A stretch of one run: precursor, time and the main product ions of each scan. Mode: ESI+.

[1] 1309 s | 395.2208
71.049	322
71.085	370
98.960	266
129.000	314
156.978	778
158.993	408
160.989	371
170.995	999
173.010	825
175.006	416
181.052	335
185.010	674
269.105	415
313.168	993
315.163	524
316.164	325
319.187	312
329.237	339

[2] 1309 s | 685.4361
123.038	56
205.078	49
213.073	41
221.175	35
233.078	41
253.138	46
316.235	40
359.138	46
409.332	38
421.232	31
478.155	36
483.174	37
516.206	42
551.160	32
663.433	57
666.414	44
670.510	57
685.434	999

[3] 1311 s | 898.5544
86.097	36
107.085	16
301.175	11
647.501	35
648.496	29
649.759	12
650.354	17
771.489	70
772.493	34
798.658	10
830.566	999
831.260	11
831.571	474
831.958	12
832.031	11
832.574	130
833.573	21
898.551	266

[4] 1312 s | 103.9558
60.081	378
62.980	999
63.017	48
82.873	172
92.046	320

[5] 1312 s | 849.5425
68.992	32
147.983	37
167.108	34
223.093	39
226.949	33
437.186	52
477.780	32
521.367	31
597.485	49
666.505	35
722.472	122
781.554	999
782.557	424
783.555	106
784.399	67
827.192	45
832.613	40
849.546	210

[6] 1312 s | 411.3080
82.943	133
95.085	232
129.990	245
130.017	38
148.984	30
205.155	223
210.967	78
268.120	180
301.139	330
302.137	63
339.251	109
343.204	45
344.192	26
375.153	24
381.256	93
395.777	72
407.712	43
411.309	999

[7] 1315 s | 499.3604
90.978	50
93.069	41
153.086	55
164.927	22
201.164	19
220.934	33
226.951	166
255.120	28
348.250	13
350.858	9
351.126	13
367.803	18
387.424	15
389.007	13
390.265	10
427.248	32
428.816	12
499.361	999

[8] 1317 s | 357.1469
60.084	57
80.022	49
87.026	65
90.980	114
104.956	11
123.039	139
145.103	61
161.015	21
194.943	13
233.032	12
254.239	16
270.720	12
271.899	54
289.167	39
298.975	18
327.177	78
341.286	10
357.147	999

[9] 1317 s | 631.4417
74.058	81
89.059	56
96.922	56
99.078	44
125.020	63
145.123	70
226.950	54
288.922	46
360.918	48
444.321	61
473.262	43
483.366	46
576.433	49
582.311	94
583.335	43
596.581	102
620.061	97
631.442	999

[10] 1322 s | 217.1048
74.873	392
80.948	803
164.120	510
173.046	999
196.074	217

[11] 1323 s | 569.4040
89.060	25
90.976	9
128.142	8
133.089	13
207.097	11
226.951	10
227.200	18
228.951	11
309.205	26
327.223	11
395.349	8
414.816	13
467.967	8
487.104	8
525.270	7
533.329	17
536.925	24
569.401	999

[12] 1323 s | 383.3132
69.068	27
71.084	56
90.975	92
137.055	25
141.127	53
142.121	99
142.168	6
188.195	16
237.239	20
274.312	30
292.215	33
293.170	108
293.255	6
312.716	90
383.311	999

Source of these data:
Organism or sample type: Homo sapiens
Acquired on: 6540 Q-TOF LC/MS
Study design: Human MAIT cells from healthy donors were stimulated for 16 h with cytokines (IL-12/IL-18), anti-CD3/CD28 antibodies or both, and compared with unstimulated cells. The study asks how TCR-dependent and TCR-independent stimulation change the intracellular metabolome.
Sample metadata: material: MAIT cells (CD161+ TCR Va7.2+), intracellular extract; time: 16 h; treatment: unstimulated control
Study: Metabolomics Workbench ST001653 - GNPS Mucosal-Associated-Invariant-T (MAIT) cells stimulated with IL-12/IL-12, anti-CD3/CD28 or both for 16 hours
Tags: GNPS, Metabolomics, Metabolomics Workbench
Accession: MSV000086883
